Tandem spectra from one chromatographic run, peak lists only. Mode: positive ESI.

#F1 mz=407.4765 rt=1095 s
(360.4469 m/z, 1000),(391.4379 m/z, 22)

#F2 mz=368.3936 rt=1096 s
(351.3665 m/z, 1000),(333.3250 m/z, 797),(315.3928 m/z, 227),(352.4153 m/z, 193),
(83.1085 m/z, 126),(235.2100 m/z, 104),(221.2441 m/z, 97),(334.3210 m/z, 93),
(203.2571 m/z, 79),(165.1741 m/z, 73)

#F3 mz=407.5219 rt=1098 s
(360.4066 m/z, 1000),(391.3154 m/z, 22)

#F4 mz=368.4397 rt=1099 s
(351.3673 m/z, 1000),(350.4066 m/z, 953),(333.3867 m/z, 924),(125.1407 m/z, 98),
(207.2550 m/z, 93),(249.3160 m/z, 76),(352.4239 m/z, 62),(223.2362 m/z, 57),
(221.1983 m/z, 49),(197.2128 m/z, 44)

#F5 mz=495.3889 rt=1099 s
(327.2917 m/z, 1000),(301.2698 m/z, 600),(133.1296 m/z, 454),(177.1932 m/z, 295),
(257.2160 m/z, 290),(407.3680 m/z, 230),(221.1747 m/z, 215),(328.2845 m/z, 156),
(265.1262 m/z, 135),(309.1516 m/z, 119)

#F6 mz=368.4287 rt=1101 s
(351.4093 m/z, 1000),(315.3788 m/z, 260),(111.0961 m/z, 154),(97.1297 m/z, 132),
(249.3127 m/z, 92),(179.2121 m/z, 79),(161.1868 m/z, 47),(277.2527 m/z, 43),
(175.2089 m/z, 42),(193.2359 m/z, 41)

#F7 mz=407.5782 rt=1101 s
(360.3903 m/z, 1000),(361.3794 m/z, 260),(362.3882 m/z, 38),(391.2799 m/z, 26)

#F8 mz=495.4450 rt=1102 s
(327.2676 m/z, 1000),(301.2906 m/z, 526),(133.1302 m/z, 361),(257.2934 m/z, 338),
(177.1909 m/z, 277),(407.4392 m/z, 229),(221.1826 m/z, 176),(309.2763 m/z, 122),
(451.4979 m/z, 116),(265.1456 m/z, 109)

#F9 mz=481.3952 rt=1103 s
(327.2958 m/z, 1000),(287.1562 m/z, 572),(133.1556 m/z, 554),(243.2190 m/z, 321),
(177.1040 m/z, 298),(221.1584 m/z, 202),(393.3653 m/z, 184),(437.3642 m/z, 177),
(328.3041 m/z, 156),(283.3206 m/z, 155)

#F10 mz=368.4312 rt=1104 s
(351.3438 m/z, 1000),(315.3780 m/z, 282),(352.4109 m/z, 90),(237.1844 m/z, 78),
(193.1625 m/z, 55),(139.1164 m/z, 55),(277.3383 m/z, 49),(165.1352 m/z, 49),
(225.1769 m/z, 46),(167.2093 m/z, 45)

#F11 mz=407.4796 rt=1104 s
(360.3853 m/z, 1000),(361.3745 m/z, 236),(362.3383 m/z, 39)

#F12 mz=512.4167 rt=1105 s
(495.4637 m/z, 1000),(496.5137 m/z, 260),(242.1835 m/z, 178),(493.4068 m/z, 72),
(327.3931 m/z, 61),(413.5052 m/z, 34),(492.4721 m/z, 33),(243.2737 m/z, 22)

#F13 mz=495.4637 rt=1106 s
(327.3193 m/z, 1000),(301.1570 m/z, 405),(133.1294 m/z, 297),(177.1479 m/z, 253),
(257.2683 m/z, 247),(221.2328 m/z, 200),(407.4771 m/z, 168),(451.4314 m/z, 119),
(328.2669 m/z, 101),(265.2278 m/z, 83)

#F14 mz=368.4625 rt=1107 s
(351.3691 m/z, 1000),(350.3852 m/z, 799),(333.4129 m/z, 638),(235.2814 m/z, 86),
(249.2576 m/z, 86),(207.2661 m/z, 66),(221.2239 m/z, 52),(83.0969 m/z, 51),
(153.1541 m/z, 47),(149.0962 m/z, 37)

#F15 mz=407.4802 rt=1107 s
(360.3689 m/z, 1000),(361.3922 m/z, 251)

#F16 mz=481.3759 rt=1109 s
(327.3741 m/z, 1000),(287.1650 m/z, 515),(133.1522 m/z, 396),(177.1047 m/z, 281),
(393.3846 m/z, 233),(221.1480 m/z, 190),(283.2944 m/z, 175),(199.2439 m/z, 163),
(437.5088 m/z, 161),(328.3233 m/z, 160)

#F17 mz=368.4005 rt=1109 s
(350.3922 m/z, 1000),(315.3557 m/z, 329),(125.1689 m/z, 102),(221.2827 m/z, 99),
(268.9990 m/z, 72),(139.1767 m/z, 70),(179.1586 m/z, 69),(277.2848 m/z, 65),
(219.2355 m/z, 65),(149.1494 m/z, 64)

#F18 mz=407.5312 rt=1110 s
(360.3612 m/z, 1000),(361.3539 m/z, 237),(362.4228 m/z, 28)

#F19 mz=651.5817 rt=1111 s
(371.2734 m/z, 1000),(369.2854 m/z, 522),(413.3168 m/z, 510),(177.1872 m/z, 325),
(563.4891 m/z, 323),(607.5287 m/z, 279),(265.1729 m/z, 270),(221.1889 m/z, 270),
(133.1526 m/z, 227),(309.2233 m/z, 145)

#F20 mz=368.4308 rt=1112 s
(351.4079 m/z, 1000),(333.3318 m/z, 850),(350.4240 m/z, 729),(315.3431 m/z, 264),
(193.2126 m/z, 84),(263.3142 m/z, 73),(203.2155 m/z, 61),(147.0773 m/z, 54),
(151.0439 m/z, 49),(245.2345 m/z, 48)

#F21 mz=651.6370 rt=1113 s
(371.3112 m/z, 1000),(369.2909 m/z, 685),(413.3415 m/z, 601),(177.0802 m/z, 343),
(265.1726 m/z, 300),(607.4454 m/z, 290),(563.6296 m/z, 267),(221.1521 m/z, 190),
(325.3587 m/z, 153),(372.4247 m/z, 145)

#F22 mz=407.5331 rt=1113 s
(360.3653 m/z, 1000),(361.4348 m/z, 242)

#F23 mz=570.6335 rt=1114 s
(553.4378 m/z, 1000),(371.2514 m/z, 533),(554.4428 m/z, 328),(372.3151 m/z, 99),
(551.4880 m/z, 87),(552.5845 m/z, 80),(568.4911 m/z, 37),(169.1506 m/z, 37),
(525.1043 m/z, 31),(550.5220 m/z, 24)

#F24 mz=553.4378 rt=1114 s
(371.3199 m/z, 1000),(372.3817 m/z, 121),(133.1472 m/z, 111),(177.2092 m/z, 88),
(265.2113 m/z, 72),(327.3548 m/z, 65),(283.2408 m/z, 53),(221.1891 m/z, 52),
(315.2314 m/z, 46),(509.4206 m/z, 45)

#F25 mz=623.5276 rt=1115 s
(371.2588 m/z, 1000),(341.2949 m/z, 608),(385.2863 m/z, 602),(177.1638 m/z, 387),
(535.5101 m/z, 330),(579.6061 m/z, 295),(133.1039 m/z, 238),(265.2581 m/z, 235),
(221.1831 m/z, 225),(309.3869 m/z, 150)

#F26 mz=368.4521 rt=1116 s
(351.3318 m/z, 1000),(350.3487 m/z, 882),(111.1281 m/z, 126),(221.1823 m/z, 96),
(139.1435 m/z, 80),(251.1643 m/z, 78),(235.2138 m/z, 55),(291.2172 m/z, 54),
(151.1059 m/z, 53),(263.2204 m/z, 49)

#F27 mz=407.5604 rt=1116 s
(360.4077 m/z, 1000),(361.3694 m/z, 207),(362.4332 m/z, 31)

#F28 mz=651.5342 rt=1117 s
(371.2913 m/z, 1000),(369.3261 m/z, 597),(413.4539 m/z, 516),(607.5024 m/z, 343),
(563.5617 m/z, 337),(177.1981 m/z, 325),(265.1771 m/z, 304),(372.2854 m/z, 262),
(309.2458 m/z, 190),(221.2484 m/z, 189)

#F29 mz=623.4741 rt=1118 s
(371.3435 m/z, 1000),(385.2889 m/z, 586),(341.2262 m/z, 537),(535.4218 m/z, 371),
(177.1511 m/z, 357),(133.1151 m/z, 305),(265.2694 m/z, 282),(221.2356 m/z, 244),
(579.4944 m/z, 240),(297.3021 m/z, 146)

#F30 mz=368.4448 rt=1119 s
(351.3803 m/z, 1000),(333.3604 m/z, 805),(350.3889 m/z, 731),(221.2789 m/z, 107),
(139.1756 m/z, 74),(235.1947 m/z, 69),(165.1732 m/z, 68),(207.1478 m/z, 65),
(203.2113 m/z, 43),(189.1541 m/z, 41)

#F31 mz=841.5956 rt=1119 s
(744.6511 m/z, 1000),(839.6081 m/z, 767),(714.6523 m/z, 525),(823.1428 m/z, 499),
(822.1754 m/z, 422),(784.7368 m/z, 372),(715.8151 m/z, 333),(745.6850 m/z, 296),
(824.3527 m/z, 251),(785.6761 m/z, 207)

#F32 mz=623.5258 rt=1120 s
(371.3705 m/z, 1000),(341.3346 m/z, 535),(385.3319 m/z, 518),(177.1281 m/z, 368),
(535.4542 m/z, 317),(579.5770 m/z, 235),(265.2432 m/z, 231),(221.2146 m/z, 189),
(309.2548 m/z, 172),(372.4384 m/z, 130)

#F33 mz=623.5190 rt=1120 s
(371.4048 m/z, 1000),(341.3611 m/z, 585),(385.3061 m/z, 559),(177.2052 m/z, 358),
(535.4751 m/z, 330),(579.5202 m/z, 301),(265.1378 m/z, 229),(221.1641 m/z, 217),
(386.4009 m/z, 119),(372.4157 m/z, 115)

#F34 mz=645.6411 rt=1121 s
(626.6608 m/z, 1000),(626.0450 m/z, 273),(643.5616 m/z, 248),(627.4559 m/z, 173),
(277.2238 m/z, 61),(628.7210 m/z, 49),(629.6988 m/z, 29),(608.6023 m/z, 22),
(343.3546 m/z, 21),(169.1773 m/z, 21)

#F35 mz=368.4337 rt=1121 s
(351.3106 m/z, 1000),(333.4009 m/z, 795),(350.3506 m/z, 718),(111.0690 m/z, 161),
(249.2714 m/z, 110),(237.2790 m/z, 70),(221.2687 m/z, 60),(139.1556 m/z, 48),
(251.3064 m/z, 43),(163.1037 m/z, 35)

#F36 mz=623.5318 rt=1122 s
(371.2802 m/z, 1000),(341.2812 m/z, 605),(385.3183 m/z, 583),(177.1672 m/z, 401),
(535.4650 m/z, 364),(579.4659 m/z, 308),(133.0958 m/z, 256),(265.1898 m/z, 231),
(221.1734 m/z, 226),(372.4313 m/z, 147)

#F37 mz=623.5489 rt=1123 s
(371.3167 m/z, 1000),(341.3120 m/z, 569),(385.3319 m/z, 455),(177.1980 m/z, 405),
(535.4853 m/z, 333),(579.6147 m/z, 317),(133.1392 m/z, 251),(265.2639 m/z, 211),
(221.1853 m/z, 209),(309.2349 m/z, 130)

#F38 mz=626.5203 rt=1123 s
(373.3398 m/z, 1000),(582.6705 m/z, 686),(374.3167 m/z, 585),(538.6628 m/z, 444),
(386.2026 m/z, 423),(342.3453 m/z, 408),(387.2837 m/z, 361),(177.1910 m/z, 315),
(537.7224 m/z, 315),(372.4030 m/z, 288)

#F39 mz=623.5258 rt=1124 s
(371.2637 m/z, 1000),(385.2799 m/z, 618),(341.2528 m/z, 598),(535.4551 m/z, 369),
(177.1491 m/z, 350),(579.4879 m/z, 292),(133.1296 m/z, 272),(265.2226 m/z, 264),
(221.2388 m/z, 212),(372.3682 m/z, 146)

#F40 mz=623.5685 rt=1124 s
(371.3197 m/z, 1000),(385.2906 m/z, 550),(341.3276 m/z, 526),(177.1726 m/z, 366),
(535.5266 m/z, 339),(579.5296 m/z, 305),(221.1637 m/z, 245),(265.1810 m/z, 239),
(309.2838 m/z, 179),(372.3395 m/z, 139)

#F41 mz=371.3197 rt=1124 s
(177.0967 m/z, 1000),(89.0853 m/z, 740),(283.3281 m/z, 583),(221.0940 m/z, 479),
(265.2969 m/z, 358),(353.2963 m/z, 272),(178.1215 m/z, 105),(239.2127 m/z, 40),
(284.0684 m/z, 37),(369.4259 m/z, 31)

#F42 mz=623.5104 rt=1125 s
(371.2486 m/z, 1000),(341.3287 m/z, 514),(385.3253 m/z, 463),(177.1013 m/z, 347),
(579.4990 m/z, 304),(535.5491 m/z, 284),(265.1769 m/z, 218),(221.2287 m/z, 211),
(309.3595 m/z, 163),(372.3891 m/z, 133)

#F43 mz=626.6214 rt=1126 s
(373.2593 m/z, 1000),(374.2950 m/z, 540),(538.6829 m/z, 525),(582.4851 m/z, 350),
(343.3274 m/z, 342),(387.2680 m/z, 335),(342.3419 m/z, 331),(388.3877 m/z, 328),
(372.3469 m/z, 311),(386.3410 m/z, 271)

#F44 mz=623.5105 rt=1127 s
(371.3803 m/z, 1000),(341.2331 m/z, 511),(385.2823 m/z, 487),(535.4788 m/z, 285),
(133.1396 m/z, 254),(265.2563 m/z, 241),(221.1864 m/z, 237),(579.5383 m/z, 225),
(309.2420 m/z, 152),(372.2918 m/z, 137)

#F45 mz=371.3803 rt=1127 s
(133.0862 m/z, 1000),(177.0691 m/z, 781),(89.1080 m/z, 647),(283.2475 m/z, 428),
(327.2659 m/z, 354),(221.1308 m/z, 303),(353.3705 m/z, 252),(265.3203 m/z, 200),
(309.2587 m/z, 134),(178.0952 m/z, 88)

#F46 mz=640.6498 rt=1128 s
(623.4611 m/z, 1000),(624.5046 m/z, 325),(621.5785 m/z, 133),(371.2771 m/z, 44),
(385.2315 m/z, 25)

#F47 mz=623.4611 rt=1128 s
(371.2605 m/z, 1000),(385.2549 m/z, 489),(341.2922 m/z, 487),(177.1055 m/z, 336),
(133.0662 m/z, 326),(535.5220 m/z, 308),(579.4432 m/z, 269),(221.1357 m/z, 251),
(265.2935 m/z, 209),(309.2676 m/z, 186)

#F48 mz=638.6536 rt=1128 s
(623.5585 m/z, 1000),(621.5396 m/z, 382),(622.8028 m/z, 200),(371.2823 m/z, 51),
(341.3287 m/z, 25),(385.3614 m/z, 22),(265.1496 m/z, 21)

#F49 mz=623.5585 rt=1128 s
(371.3082 m/z, 1000),(385.2988 m/z, 420),(177.1769 m/z, 373),(535.5388 m/z, 320),
(265.2516 m/z, 213),(221.1857 m/z, 195),(579.6179 m/z, 188),(309.2158 m/z, 181),
(353.2554 m/z, 153),(339.2974 m/z, 141)

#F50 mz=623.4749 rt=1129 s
(371.3049 m/z, 1000),(385.2696 m/z, 629),(341.2871 m/z, 493),(535.4977 m/z, 337),
(579.4787 m/z, 319),(133.1446 m/z, 304),(265.1891 m/z, 245),(221.1992 m/z, 210),
(372.3071 m/z, 156),(309.2123 m/z, 154)

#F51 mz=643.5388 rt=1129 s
(415.2305 m/z, 1000),(547.1777 m/z, 765)

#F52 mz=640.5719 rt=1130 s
(623.4707 m/z, 1000),(624.5310 m/z, 396),(621.5435 m/z, 371),(622.7153 m/z, 216),
(371.3306 m/z, 62),(385.2351 m/z, 32),(341.4199 m/z, 21)

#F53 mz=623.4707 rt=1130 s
(371.2667 m/z, 1000),(177.2088 m/z, 412),(341.2703 m/z, 369),(385.3307 m/z, 339),
(133.1410 m/z, 268),(535.3775 m/z, 239),(265.2027 m/z, 219),(579.5185 m/z, 201),
(221.1905 m/z, 193),(372.3482 m/z, 148)

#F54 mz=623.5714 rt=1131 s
(371.3843 m/z, 1000),(177.1700 m/z, 310),(221.1259 m/z, 230),(265.2395 m/z, 228),
(535.5341 m/z, 215),(579.4702 m/z, 190),(339.3653 m/z, 183),(383.2821 m/z, 172),
(309.3100 m/z, 158),(533.5193 m/z, 142)

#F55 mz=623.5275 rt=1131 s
(371.2616 m/z, 1000),(385.3241 m/z, 573),(341.3114 m/z, 563),(535.5123 m/z, 442),
(177.1486 m/z, 358),(579.5466 m/z, 288),(133.1159 m/z, 261),(265.1712 m/z, 249),
(221.1130 m/z, 196),(309.3049 m/z, 196)

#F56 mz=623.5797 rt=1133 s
(371.3731 m/z, 1000),(177.1272 m/z, 305),(385.3494 m/z, 293),(341.3550 m/z, 287),
(133.0997 m/z, 265),(221.2763 m/z, 199),(265.2701 m/z, 194),(339.3735 m/z, 187),
(535.5030 m/z, 158),(383.3122 m/z, 149)

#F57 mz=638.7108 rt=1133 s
(621.5629 m/z, 1000),(623.5681 m/z, 736),(622.5286 m/z, 361),(371.3176 m/z, 71),
(265.3283 m/z, 34),(339.3215 m/z, 26),(341.3023 m/z, 25),(385.3775 m/z, 21)

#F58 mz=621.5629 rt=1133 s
(371.3230 m/z, 1000),(339.2513 m/z, 371),(177.1695 m/z, 347),(533.6005 m/z, 319),
(133.1719 m/z, 311),(383.2675 m/z, 276),(577.5284 m/z, 237),(221.1955 m/z, 189),
(309.2874 m/z, 173),(265.2494 m/z, 160)

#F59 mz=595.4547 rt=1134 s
(371.3365 m/z, 1000),(357.3009 m/z, 539),(313.3366 m/z, 509),(133.1605 m/z, 404),
(177.2236 m/z, 358),(507.5240 m/z, 302),(551.6467 m/z, 298),(265.2454 m/z, 263),
(221.2468 m/z, 200),(372.3101 m/z, 177)

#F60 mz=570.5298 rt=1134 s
(553.4631 m/z, 1000),(554.4951 m/z, 304),(371.2805 m/z, 194),(551.5405 m/z, 39),
(372.3577 m/z, 35),(550.6613 m/z, 22)

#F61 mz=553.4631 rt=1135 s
(371.3664 m/z, 1000),(133.1753 m/z, 174),(177.2100 m/z, 149),(372.3465 m/z, 130),
(221.1992 m/z, 101),(265.1458 m/z, 100),(465.3403 m/z, 81),(315.3353 m/z, 72),
(509.5247 m/z, 58),(353.2879 m/z, 57)

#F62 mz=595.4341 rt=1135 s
(371.3447 m/z, 1000),(313.2661 m/z, 591),(357.2035 m/z, 521),(133.1320 m/z, 388),
(177.1446 m/z, 356),(507.5413 m/z, 325),(551.5015 m/z, 247),(221.1857 m/z, 246),
(265.1956 m/z, 241),(309.2630 m/z, 138)

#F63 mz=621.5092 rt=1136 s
(371.3221 m/z, 1000),(339.2835 m/z, 417),(533.5178 m/z, 340),(177.2192 m/z, 328),
(383.3110 m/z, 294),(265.2695 m/z, 272),(133.1369 m/z, 265),(577.5497 m/z, 247),
(221.2017 m/z, 169),(309.2718 m/z, 153)

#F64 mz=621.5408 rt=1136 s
(371.2716 m/z, 1000),(339.3189 m/z, 355),(533.5250 m/z, 304),(177.0815 m/z, 294),
(383.2583 m/z, 282),(265.1931 m/z, 234),(577.5578 m/z, 188),(221.2151 m/z, 157),
(309.3199 m/z, 140),(372.2544 m/z, 122)

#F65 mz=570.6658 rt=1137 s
(553.4531 m/z, 1000),(554.5246 m/z, 316),(371.2711 m/z, 182),(372.3346 m/z, 34),
(551.5455 m/z, 30),(555.4829 m/z, 22),(550.7745 m/z, 21)

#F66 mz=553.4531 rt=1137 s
(371.3366 m/z, 1000),(372.3030 m/z, 141),(221.1714 m/z, 135),(465.4230 m/z, 105),
(265.2342 m/z, 86),(315.2735 m/z, 82),(353.3287 m/z, 77),(509.4765 m/z, 70),
(309.2729 m/z, 56),(327.3057 m/z, 54)

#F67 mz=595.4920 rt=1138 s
(371.2542 m/z, 1000),(357.3092 m/z, 522),(313.2921 m/z, 474),(177.2213 m/z, 347),
(507.4331 m/z, 317),(133.0900 m/z, 294),(551.4323 m/z, 288),(265.2774 m/z, 229),
(221.1628 m/z, 204),(353.3551 m/z, 147)

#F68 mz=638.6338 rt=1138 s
(621.4702 m/z, 1000),(622.5110 m/z, 365),(623.5295 m/z, 222),(371.2808 m/z, 54),
(339.3036 m/z, 22)

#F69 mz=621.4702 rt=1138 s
(371.3215 m/z, 1000),(339.3451 m/z, 403),(383.2827 m/z, 345),(177.2302 m/z, 329),
(533.4440 m/z, 239),(577.4716 m/z, 239),(221.1639 m/z, 222),(265.2191 m/z, 188),
(309.2599 m/z, 145),(372.2325 m/z, 127)

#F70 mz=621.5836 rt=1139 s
(371.3177 m/z, 1000),(339.3387 m/z, 500),(533.5302 m/z, 387),(383.3556 m/z, 343),
(133.1750 m/z, 322),(221.1987 m/z, 250),(265.1145 m/z, 232),(577.5966 m/z, 215),
(353.2963 m/z, 149),(372.3211 m/z, 126)

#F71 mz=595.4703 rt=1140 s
(371.3554 m/z, 1000),(357.2997 m/z, 554),(313.3856 m/z, 542),(177.1919 m/z, 354),
(133.1231 m/z, 350),(507.4841 m/z, 346),(551.5066 m/z, 303),(265.2129 m/z, 212),
(221.1221 m/z, 194),(372.3734 m/z, 137)

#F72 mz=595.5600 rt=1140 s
(371.2848 m/z, 1000),(313.2676 m/z, 554),(357.2263 m/z, 540),(507.4373 m/z, 384),
(177.1940 m/z, 369),(133.1673 m/z, 352),(265.2296 m/z, 273),(551.4156 m/z, 256),
(221.2001 m/z, 213),(508.6080 m/z, 137)

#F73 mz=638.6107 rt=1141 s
(621.4619 m/z, 1000),(622.4811 m/z, 348),(623.5388 m/z, 140),(371.3016 m/z, 51),
(619.6320 m/z, 43),(339.3390 m/z, 25)

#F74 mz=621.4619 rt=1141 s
(371.3298 m/z, 1000),(339.3976 m/z, 420),(177.1541 m/z, 378),(533.5247 m/z, 333),
(383.2791 m/z, 267),(577.6287 m/z, 211),(265.2285 m/z, 186),(221.1466 m/z, 172),
(372.4189 m/z, 148),(309.2567 m/z, 125)

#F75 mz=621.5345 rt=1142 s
(371.3322 m/z, 1000),(339.3384 m/z, 466),(177.1967 m/z, 399),(533.4960 m/z, 377),
(383.3059 m/z, 365),(577.5062 m/z, 295),(133.1111 m/z, 293),(265.2547 m/z, 243),
(221.0824 m/z, 196),(372.3750 m/z, 161)

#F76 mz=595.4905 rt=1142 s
(371.3332 m/z, 1000),(357.2516 m/z, 557),(313.3231 m/z, 547),(177.1144 m/z, 387),
(507.5095 m/z, 337),(133.1139 m/z, 331),(551.4900 m/z, 295),(265.2413 m/z, 231),
(309.2600 m/z, 215),(221.1932 m/z, 209)

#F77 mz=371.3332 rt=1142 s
(177.1608 m/z, 1000),(283.3179 m/z, 535),(327.2502 m/z, 386),(221.1899 m/z, 322),
(353.2977 m/z, 213),(309.3388 m/z, 120),(328.2653 m/z, 91),(354.1285 m/z, 61),
(239.2100 m/z, 60),(179.0883 m/z, 59)

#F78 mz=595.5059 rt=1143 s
(371.3223 m/z, 1000),(313.2755 m/z, 551),(357.2692 m/z, 529),(507.5372 m/z, 403),
(177.1183 m/z, 370),(133.1537 m/z, 302),(551.4918 m/z, 281),(265.2918 m/z, 267),
(221.2048 m/z, 200),(372.3896 m/z, 147)

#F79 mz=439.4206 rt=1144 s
(327.2212 m/z, 1000),(245.1401 m/z, 582),(177.2216 m/z, 391),(201.2570 m/z, 366),
(351.3860 m/z, 258),(221.1559 m/z, 250),(157.0915 m/z, 144),(395.4365 m/z, 136),
(309.2504 m/z, 130),(265.1940 m/z, 127)

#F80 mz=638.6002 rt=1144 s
(621.4432 m/z, 1000),(622.5720 m/z, 343),(619.4331 m/z, 129),(623.5786 m/z, 127),
(371.3630 m/z, 64),(311.3674 m/z, 50),(636.5943 m/z, 23),(383.4511 m/z, 21)

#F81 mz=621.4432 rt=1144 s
(371.2697 m/z, 1000),(339.2549 m/z, 275),(383.3283 m/z, 271),(533.5117 m/z, 263),
(177.2220 m/z, 263),(133.1006 m/z, 236),(577.3832 m/z, 194),(265.2500 m/z, 154),
(221.2342 m/z, 149),(309.2905 m/z, 123)

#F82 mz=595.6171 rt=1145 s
(371.3377 m/z, 1000),(313.3561 m/z, 567),(357.2828 m/z, 546),(133.1442 m/z, 417),
(177.1915 m/z, 388),(507.4685 m/z, 334),(551.4534 m/z, 254),(265.2258 m/z, 246),
(221.2672 m/z, 233),(368.3961 m/z, 224)

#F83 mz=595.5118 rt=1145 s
(371.3227 m/z, 1000),(313.3156 m/z, 678),(357.2663 m/z, 507),(507.4605 m/z, 376),
(133.1161 m/z, 371),(177.1362 m/z, 370),(265.1740 m/z, 285),(551.6006 m/z, 276),
(221.2122 m/z, 252),(372.3742 m/z, 194)

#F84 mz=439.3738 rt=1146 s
(327.2749 m/z, 1000),(245.2025 m/z, 614),(133.0817 m/z, 466),(201.2284 m/z, 351),
(177.2101 m/z, 309),(221.1683 m/z, 271),(351.3142 m/z, 237),(157.1258 m/z, 174),
(395.4131 m/z, 162),(328.3348 m/z, 138)

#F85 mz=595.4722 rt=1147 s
(371.3209 m/z, 1000),(313.2723 m/z, 603),(357.2253 m/z, 573),(507.4318 m/z, 336),
(551.4447 m/z, 316),(133.1689 m/z, 311),(221.2065 m/z, 253),(265.3197 m/z, 230),
(372.3686 m/z, 174),(309.2534 m/z, 167)

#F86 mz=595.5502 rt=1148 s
(371.3176 m/z, 1000),(357.3145 m/z, 663),(313.3135 m/z, 562),(177.2143 m/z, 398),
(507.4814 m/z, 375),(265.1964 m/z, 319),(551.5593 m/z, 286),(221.2529 m/z, 279),
(309.2750 m/z, 210),(372.4069 m/z, 149)

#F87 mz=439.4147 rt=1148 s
(327.1739 m/z, 1000),(245.2260 m/z, 620),(133.0867 m/z, 518),(201.2488 m/z, 389),
(177.1549 m/z, 342),(221.1413 m/z, 263),(351.3414 m/z, 189),(157.0984 m/z, 163),
(395.3604 m/z, 148),(309.3427 m/z, 137)

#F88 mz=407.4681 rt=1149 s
(360.4043 m/z, 1000),(361.4029 m/z, 263),(362.3612 m/z, 35)

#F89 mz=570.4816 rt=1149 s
(553.4346 m/z, 1000),(554.4541 m/z, 303),(371.3178 m/z, 164),(552.8096 m/z, 67),
(551.5722 m/z, 42),(550.7689 m/z, 30),(372.2883 m/z, 27)

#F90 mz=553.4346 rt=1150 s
(371.3379 m/z, 1000),(133.0898 m/z, 228),(177.1716 m/z, 196),(465.4194 m/z, 161),
(315.2867 m/z, 161),(372.3329 m/z, 148),(221.0953 m/z, 146),(265.1801 m/z, 143),
(509.4096 m/z, 109),(271.2773 m/z, 104)

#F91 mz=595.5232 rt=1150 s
(371.2971 m/z, 1000),(313.2740 m/z, 540),(357.2326 m/z, 511),(133.1554 m/z, 361),
(177.0933 m/z, 357),(507.4594 m/z, 323),(551.5309 m/z, 312),(265.2109 m/z, 231),
(221.1327 m/z, 220),(309.2960 m/z, 202)

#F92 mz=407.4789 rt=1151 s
(360.3613 m/z, 1000),(361.4427 m/z, 249)

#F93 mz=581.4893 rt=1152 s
(371.3040 m/z, 1000),(299.2855 m/z, 499),(343.2939 m/z, 478),(493.3242 m/z, 339),
(133.0464 m/z, 324),(177.2286 m/z, 270),(537.4627 m/z, 267),(221.2497 m/z, 210),
(265.3006 m/z, 205),(309.2436 m/z, 148)

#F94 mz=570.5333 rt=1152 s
(553.4935 m/z, 1000),(554.4218 m/z, 282),(371.2711 m/z, 145),(551.5582 m/z, 62),
(372.3821 m/z, 32),(550.5472 m/z, 29)

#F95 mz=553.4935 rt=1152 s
(371.3083 m/z, 1000),(133.1449 m/z, 230),(315.1951 m/z, 192),(465.4337 m/z, 165),
(221.1252 m/z, 154),(265.2740 m/z, 151),(271.2394 m/z, 143),(372.3384 m/z, 139),
(509.5157 m/z, 113),(309.2892 m/z, 98)

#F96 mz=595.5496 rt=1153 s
(371.2509 m/z, 1000),(313.2770 m/z, 481),(357.2299 m/z, 480),(177.1753 m/z, 360),
(507.5331 m/z, 354),(551.4136 m/z, 248),(265.2222 m/z, 240),(221.2312 m/z, 211),
(372.3085 m/z, 166),(309.2757 m/z, 125)

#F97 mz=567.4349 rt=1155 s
(371.3265 m/z, 1000),(285.3454 m/z, 509),(329.1653 m/z, 435),(133.1282 m/z, 321),
(177.1829 m/z, 317),(479.5050 m/z, 302),(523.4505 m/z, 252),(221.2015 m/z, 236),
(265.2542 m/z, 190),(372.3253 m/z, 138)

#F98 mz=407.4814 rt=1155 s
(360.4320 m/z, 1000)

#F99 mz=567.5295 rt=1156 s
(371.2756 m/z, 1000),(285.2634 m/z, 506),(329.1837 m/z, 488),(133.1718 m/z, 381),
(177.1929 m/z, 365),(479.5179 m/z, 331),(523.5061 m/z, 290),(265.2485 m/z, 241),
(221.2098 m/z, 238),(372.2926 m/z, 166)

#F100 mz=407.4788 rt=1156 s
(360.3545 m/z, 1000),(361.3770 m/z, 230),(362.4255 m/z, 32)

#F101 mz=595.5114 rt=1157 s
(371.2766 m/z, 1000),(313.2578 m/z, 521),(357.2079 m/z, 467),(177.2108 m/z, 417),
(133.1242 m/z, 321),(507.4886 m/z, 298),(551.4412 m/z, 287),(265.2586 m/z, 215),
(221.2212 m/z, 190),(372.3358 m/z, 157)

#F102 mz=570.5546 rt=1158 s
(553.4084 m/z, 1000),(554.4582 m/z, 300),(371.3582 m/z, 157),(551.5085 m/z, 66),
(372.4211 m/z, 38),(550.7546 m/z, 28),(315.3198 m/z, 22),(221.1635 m/z, 20)

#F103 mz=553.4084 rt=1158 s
(371.2832 m/z, 1000),(133.1673 m/z, 313),(177.1264 m/z, 250),(315.2755 m/z, 213),
(465.3110 m/z, 207),(265.1926 m/z, 184),(221.1893 m/z, 163),(271.3380 m/z, 143),
(509.4572 m/z, 136),(372.3948 m/z, 119)

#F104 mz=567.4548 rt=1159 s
(371.3434 m/z, 1000),(329.2637 m/z, 541),(285.2382 m/z, 503),(133.1644 m/z, 366),
(479.4810 m/z, 365),(265.2466 m/z, 279),(523.3998 m/z, 267),(221.1189 m/z, 237),
(309.2341 m/z, 148),(372.3750 m/z, 140)

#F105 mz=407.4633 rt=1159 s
(360.3764 m/z, 1000),(361.4204 m/z, 263),(362.4317 m/z, 35)

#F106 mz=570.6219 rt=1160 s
(553.4754 m/z, 1000),(554.4677 m/z, 314),(371.2923 m/z, 120),(551.4984 m/z, 56),
(372.2786 m/z, 34)

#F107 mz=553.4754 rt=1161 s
(371.2597 m/z, 1000),(133.1533 m/z, 259),(177.1037 m/z, 252),(465.4948 m/z, 237),
(315.2460 m/z, 214),(271.3005 m/z, 211),(372.3576 m/z, 179),(509.5476 m/z, 174),
(265.3136 m/z, 165),(221.2280 m/z, 143)

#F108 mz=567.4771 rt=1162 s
(371.2313 m/z, 1000),(285.2057 m/z, 528),(329.2034 m/z, 506),(177.0954 m/z, 362),
(133.1747 m/z, 356),(479.3996 m/z, 299),(523.4213 m/z, 240),(265.2620 m/z, 227),
(221.2091 m/z, 168),(372.3400 m/z, 159)

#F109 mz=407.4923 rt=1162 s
(360.3808 m/z, 1000),(361.3940 m/z, 265),(362.4153 m/z, 31)

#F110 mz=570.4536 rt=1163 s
(553.4138 m/z, 1000),(554.4496 m/z, 314),(371.3252 m/z, 106),(551.5580 m/z, 39),
(372.3871 m/z, 27),(315.2767 m/z, 25)

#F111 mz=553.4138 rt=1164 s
(371.3134 m/z, 1000),(315.2344 m/z, 297),(177.2109 m/z, 287),(465.4732 m/z, 270),
(271.1752 m/z, 234),(265.1287 m/z, 213),(221.1113 m/z, 186),(509.4709 m/z, 175),
(372.3597 m/z, 120),(309.2227 m/z, 104)

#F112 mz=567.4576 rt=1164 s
(371.3189 m/z, 1000),(329.2299 m/z, 544),(285.2461 m/z, 519),(177.1552 m/z, 379),
(479.4632 m/z, 322),(523.4015 m/z, 283),(265.1482 m/z, 260),(221.1669 m/z, 215),
(309.2064 m/z, 174),(372.3630 m/z, 154)

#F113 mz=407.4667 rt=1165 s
(360.3824 m/z, 1000)

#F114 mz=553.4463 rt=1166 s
(371.2668 m/z, 1000),(133.0788 m/z, 313),(315.2211 m/z, 303),(465.4577 m/z, 281),
(177.2283 m/z, 269),(271.2092 m/z, 259),(509.4803 m/z, 229),(265.2614 m/z, 206),
(221.1554 m/z, 193),(372.3410 m/z, 160)

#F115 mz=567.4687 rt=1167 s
(371.2740 m/z, 1000),(285.2679 m/z, 551),(329.2679 m/z, 464),(177.2097 m/z, 356),
(133.1496 m/z, 333),(479.4071 m/z, 331),(265.2201 m/z, 262),(523.4289 m/z, 254),
(221.2058 m/z, 220),(309.3176 m/z, 162)

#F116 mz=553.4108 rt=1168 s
(371.3026 m/z, 1000),(315.2022 m/z, 355),(271.2284 m/z, 340),(465.4587 m/z, 286),
(265.2067 m/z, 215),(509.4947 m/z, 206),(221.1871 m/z, 203),(372.2390 m/z, 139),
(309.2418 m/z, 114),(283.3066 m/z, 94)

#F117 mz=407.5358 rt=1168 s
(360.3508 m/z, 1000),(361.4460 m/z, 268),(362.4355 m/z, 33)

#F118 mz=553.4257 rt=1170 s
(371.3538 m/z, 1000),(133.1390 m/z, 337),(271.2426 m/z, 336),(177.1400 m/z, 317),
(315.3095 m/z, 303),(465.4027 m/z, 252),(221.1250 m/z, 217),(265.1936 m/z, 201),
(509.4337 m/z, 197),(309.2802 m/z, 116)

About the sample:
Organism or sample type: Halalkaliarchaeum desulfuricum
Acquired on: LTQ XL
Sample: setting: hypersaline lake isolate; material: archaeal biomass lipid extract
Project: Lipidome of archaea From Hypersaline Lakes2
